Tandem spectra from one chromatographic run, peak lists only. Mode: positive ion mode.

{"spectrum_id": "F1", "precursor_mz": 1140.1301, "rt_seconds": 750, "mz_array": [112.0502, 124.0501, 125.0530, 141.0768, 294.8784, 374.9334, 375.9369, 376.9316, 377.9345, 378.9298, 420.9395, 421.9521, 422.9370, 424.9352, 629.1433, 715.8257, 717.8227, 1106.1079, 1108.1082, 1110.1045, 1138.1364, 1140.1329], "intensity_array": [5, 100, 5, 17, 4, 27, 3, 56, 7, 23, 4, 4, 9, 4, 4, 5, 3, 4, 5, 3, 9, 13]}

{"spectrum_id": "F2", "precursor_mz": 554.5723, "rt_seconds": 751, "mz_array": [98.0712, 104.1066, 110.0713, 111.0737, 127.0977, 184.0732, 185.0761, 240.9727, 242.9716, 291.8550, 292.8813, 294.8787, 295.8824, 296.8769, 321.8899, 332.8575, 533.2810, 534.2856, 551.2899, 552.4033, 552.5741, 554.5740], "intensity_array": [25, 47, 99, 5, 29, 100, 6, 11, 7, 8, 37, 71, 7, 31, 7, 5, 10, 7, 9, 79, 8, 41]}

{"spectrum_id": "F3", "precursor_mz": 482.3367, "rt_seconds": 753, "mz_array": [251.1588, 260.1639, 463.3640, 464.3668, 482.3364], "intensity_array": [61, 33, 87, 25, 100]}

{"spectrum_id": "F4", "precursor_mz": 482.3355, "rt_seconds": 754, "mz_array": [97.0276, 251.1585, 260.1630, 463.3628, 464.3638, 482.3361], "intensity_array": [24, 74, 28, 74, 27, 100]}

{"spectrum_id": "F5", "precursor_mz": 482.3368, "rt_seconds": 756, "mz_array": [97.0286, 251.1575, 260.1643, 463.3629, 464.3665, 482.3368], "intensity_array": [23, 58, 30, 84, 42, 100]}

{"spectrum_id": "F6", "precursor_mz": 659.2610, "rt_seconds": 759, "mz_array": [184.0729, 276.8852, 277.8894, 278.8839, 280.8814, 322.3105, 323.3150, 335.9585, 336.9616, 337.9569, 338.9599, 339.9547, 340.9577, 657.2628, 659.2609], "intensity_array": [32, 17, 2, 24, 12, 32, 6, 48, 7, 100, 13, 42, 4, 27, 55]}

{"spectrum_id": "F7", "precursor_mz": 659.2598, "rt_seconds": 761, "mz_array": [184.0728, 276.8854, 278.8837, 279.8861, 280.8822, 322.3104, 323.3134, 335.9589, 336.9630, 337.9571, 338.9604, 339.9553, 340.9582, 657.2631, 659.2606], "intensity_array": [25, 16, 28, 2, 11, 30, 6, 52, 6, 100, 10, 44, 4, 30, 62]}

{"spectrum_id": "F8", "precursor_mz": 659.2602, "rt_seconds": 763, "mz_array": [184.0728, 276.8861, 278.8835, 279.8868, 280.8813, 322.3096, 323.3136, 335.9587, 336.9624, 337.9567, 338.9607, 339.9552, 340.9587, 657.2633, 659.2604], "intensity_array": [31, 13, 26, 3, 12, 31, 7, 54, 7, 100, 11, 45, 4, 33, 62]}

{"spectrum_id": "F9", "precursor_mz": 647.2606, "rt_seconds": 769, "mz_array": [276.8860, 278.8839, 280.8817, 310.3109, 311.3133, 335.9594, 336.9620, 337.9574, 338.9611, 339.9557, 340.9582, 645.2625, 647.2617], "intensity_array": [15, 24, 11, 25, 7, 49, 6, 100, 11, 40, 3, 30, 62]}

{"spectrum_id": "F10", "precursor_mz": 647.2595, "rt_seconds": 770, "mz_array": [276.8846, 278.8837, 280.8817, 310.3103, 311.3141, 335.9591, 336.9633, 337.9574, 338.9597, 339.9554, 340.9587, 645.2617, 647.2610], "intensity_array": [14, 25, 11, 29, 6, 47, 6, 100, 13, 42, 5, 27, 60]}

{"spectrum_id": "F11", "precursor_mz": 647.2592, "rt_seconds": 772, "mz_array": [276.8862, 278.8841, 280.8816, 310.3099, 311.3144, 335.9595, 336.9624, 337.9572, 338.9615, 339.9556, 340.9592, 645.2634, 647.2618], "intensity_array": [13, 25, 11, 29, 7, 46, 6, 100, 11, 41, 3, 27, 62]}

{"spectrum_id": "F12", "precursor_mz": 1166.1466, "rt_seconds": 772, "mz_array": [110.0711, 112.0506, 122.0717, 124.0503, 125.0533, 125.0819, 126.0661, 140.0817, 141.0769, 143.0918, 374.9337, 376.9319, 377.9351, 378.9300, 420.9411, 421.9522, 422.9386, 655.1595, 715.8255, 1134.1274, 1164.1519, 1166.1541], "intensity_array": [6, 6, 5, 100, 4, 32, 6, 6, 18, 4, 25, 56, 6, 20, 5, 4, 9, 4, 6, 4, 8, 10]}

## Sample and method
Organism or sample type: Iotrochota (sponge)
Material: frozen sponge tissue
Setting: Solomon Islands
Extract: dichloromethane-methanol (1:1)
Method: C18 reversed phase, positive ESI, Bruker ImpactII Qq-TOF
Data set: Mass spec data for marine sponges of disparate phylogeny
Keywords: Marine sponge, Natural products
Repository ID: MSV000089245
